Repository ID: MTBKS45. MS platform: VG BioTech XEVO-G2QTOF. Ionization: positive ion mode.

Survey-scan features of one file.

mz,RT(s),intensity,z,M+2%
653.273,672,2.7e2,-,-
146.981,672,5.4e2,-,-
661.236,672,3.1e2,-,-
229.140,672,4.6e2,-,-
643.253,672,3.5e2,-,-
504.334,672,2.8e2,-,-
483.415,672,2.8e2,-,-
444.333,672,2.9e2,-,-
375.216,672,5.1e2,-,-
723.469,672,4.2e2,-,-
371.260,672,3.4e2,-,-
394.351,672,3.2e2,-,-
251.186,672,2.8e2,-,-
1279.478,672,4.1e2,-,-
102.128,672,3.4e2,-,-
460.320,672,3.0e2,-,-
249.206,672,2.8e2,-,-
273.171,673,6.6e2,-,-
130.159,673,4.0e2,-,-
355.284,673,3.3e2,-,-
793.248,673,5.0e2,-,-
217.106,673,4.0e2,-,-
242.287,673,3.6e2,-,-
548.367,673,3.1e2,-,-
354.287,674,3.5e2,-,-
236.169,674,2.8e2,-,-
373.249,675,2.8e2,-,-
170.097,675,5.2e2,-,-
215.126,675,4.0e2,-,-
245.113,675,3.8e2,-,-
526.444,675,3.1e2,-,-
115.088,676,2.8e2,-,-
249.210,676,2.7e2,-,-
270.279,676,3.2e2,-,-
539.171,676,2.8e2,-,-
537.165,676,5.8e2,-,-
443.333,676,5.4e2,-,-
503.349,676,3.6e2,-,-
182.196,676,2.9e2,-,-
377.328,676,4.1e2,-,-
283.280,676,5.8e2,-,-
229.142,676,4.2e2,-,-
416.283,676,2.7e2,-,-
112.088,677,4.4e2,-,-
359.241,677,4.4e2,-,-
594.277,677,3.7e2,-,-
487.356,677,3.6e2,-,-
561.100,677,2.8e2,-,-
289.144,677,3.6e2,-,-
371.257,677,6.1e2,-,-
283.283,677,4.1e2,-,-
460.313,677,3.2e2,-,-
429.241,677,3.1e2,-,-
355.288,677,3.0e2,-,-
115.087,677,2.7e2,-,-
538.162,677,4.6e2,-,-
371.251,677,3.6e2,-,-
443.338,677,6.1e2,-,-
723.455,677,3.8e2,-,-
217.111,677,3.9e2,-,-
679.440,678,5.5e2,1,-
233.076,678,3.1e2,-,-
130.159,678,3.9e2,-,-
149.020,678,2.9e2,-,-
537.164,678,5.8e2,-,-
723.466,678,3.4e2,-,-
182.194,678,4.0e2,-,-
592.390,678,2.8e2,1,-
679.454,678,2.7e2,1,-
359.242,678,3.6e2,-,-
182.192,678,4.8e2,-,-
570.464,678,3.1e2,1,-
158.095,679,3.4e2,-,-
536.165,679,5.4e2,-,-
503.348,679,3.4e2,-,-
102.129,679,3.1e2,-,-
354.289,679,2.7e2,-,-
289.142,679,5.2e2,-,-
355.284,679,3.8e2,1,-
231.102,679,3.4e2,-,-
158.100,679,3.2e2,-,-
460.310,679,3.1e2,-,-
271.279,679,2.9e2,-,-
217.105,679,4.6e2,-,-
429.246,679,3.9e2,-,-
170.095,680,4.3e2,-,-
438.378,680,2.9e2,-,-
112.087,680,6.3e2,-,-
443.328,680,3.2e2,-,-
271.275,680,2.7e2,-,-
570.460,680,4.4e2,-,-
547.358,680,6.3e2,-,-
614.493,680,4.0e2,-,-
723.476,680,3.4e2,-,-
526.434,680,4.4e2,1,-
592.383,680,3.0e2,1,-
130.158,680,2.7e2,-,-
170.098,680,3.0e2,-,-
487.359,680,2.7e2,-,-
146.981,681,6.0e2,-,-
273.163,681,4.9e2,-,-
591.387,681,6.2e2,-,-
479.275,681,5.1e2,-,-
767.491,681,4.1e2,-,-
158.098,681,2.9e2,-,-
289.145,681,4.7e2,-,-
482.402,681,2.8e2,-,-
526.439,681,3.2e2,-,-
547.367,681,5.8e2,-,-
399.307,681,3.9e2,-,-
679.426,681,3.8e2,-,-
479.285,681,2.8e2,-,-
229.142,681,6.1e2,-,-
599.410,681,5.6e2,1,-
170.099,681,3.0e2,-,-
139.915,682,3.8e2,-,-
130.161,682,2.9e2,-,-
279.097,682,6.2e2,-,-
443.335,682,3.3e2,-,-
482.412,682,3.0e2,-,-
354.287,682,2.8e2,-,-
461.300,682,2.8e2,-,-
359.239,682,3.1e2,-,-
547.372,682,3.9e2,-,-
217.111,682,3.1e2,-,-
171.149,682,4.8e2,-,-
355.285,682,3.4e2,-,-
122.926,682,3.0e2,-,-
112.089,682,5.1e2,-,-
503.343,682,4.6e2,-,-
231.102,682,3.0e2,-,-
233.082,683,5.0e2,-,-
170.098,683,4.0e2,-,-
547.349,683,2.9e2,-,-
376.219,683,2.9e2,-,-
526.423,683,2.7e2,-,-
570.458,683,3.9e2,-,-
547.360,683,5.7e2,-,-
429.240,683,4.8e2,-,-
443.329,683,3.5e2,-,-
182.188,683,3.4e2,-,-
592.394,683,2.6e2,-,-
289.140,683,5.4e2,-,-
104.107,683,3.6e2,-,-
102.127,683,3.5e2,-,-
723.470,683,2.8e2,1,-
215.126,684,6.2e2,-,-
231.099,684,5.4e2,-,-
517.350,684,3.0e2,-,-
592.385,684,2.7e2,-,-
424.303,684,5.7e2,-,-
104.106,684,3.6e2,-,-
130.158,684,3.5e2,-,-
182.189,684,3.2e2,-,-
407.333,684,3.0e2,-,-
429.299,684,5.4e2,-,-
443.336,684,2.9e2,-,-
385.271,685,5.0e2,-,-
482.408,685,3.9e2,-,-
147.935,685,3.0e2,-,-
473.334,685,2.6e2,-,-
591.389,685,5.3e2,-,-
473.325,685,3.0e2,-,-
217.105,685,4.7e2,-,-
547.366,685,4.6e2,-,-
215.131,685,4.0e2,-,-
182.191,685,5.2e2,-,-
174.130,685,4.9e2,-,-
115.087,685,2.7e2,-,-
679.444,685,3.5e2,-,-
459.318,685,3.3e2,-,-
547.347,685,2.9e2,-,-
215.127,686,5.3e2,-,-
547.358,686,3.9e2,-,-
158.094,686,2.7e2,-,-
112.086,686,4.8e2,-,-
139.919,686,2.8e2,-,-
187.123,686,3.8e2,-,-
171.152,686,3.8e2,-,-
289.142,686,5.9e2,-,-
233.078,686,5.4e2,-,-
679.436,687,2.7e2,1,-
599.409,687,4.4e2,-,-
423.299,687,5.2e2,-,-
327.194,687,2.7e2,-,-
273.166,687,6.5e2,-,-
187.126,687,2.8e2,-,-
599.425,687,2.6e2,-,-
635.402,688,2.7e2,-,-
215.126,688,5.8e2,-,-
679.432,688,2.7e2,-,-
158.096,688,3.3e2,-,-
459.309,688,4.6e2,-,-
384.343,688,3.3e2,-,-
289.147,688,4.7e2,-,-
384.349,688,2.8e2,-,-
649.130,688,3.1e2,-,-
215.128,688,4.0e2,1,-
245.112,689,4.6e2,-,-
122.924,689,4.3e2,-,-
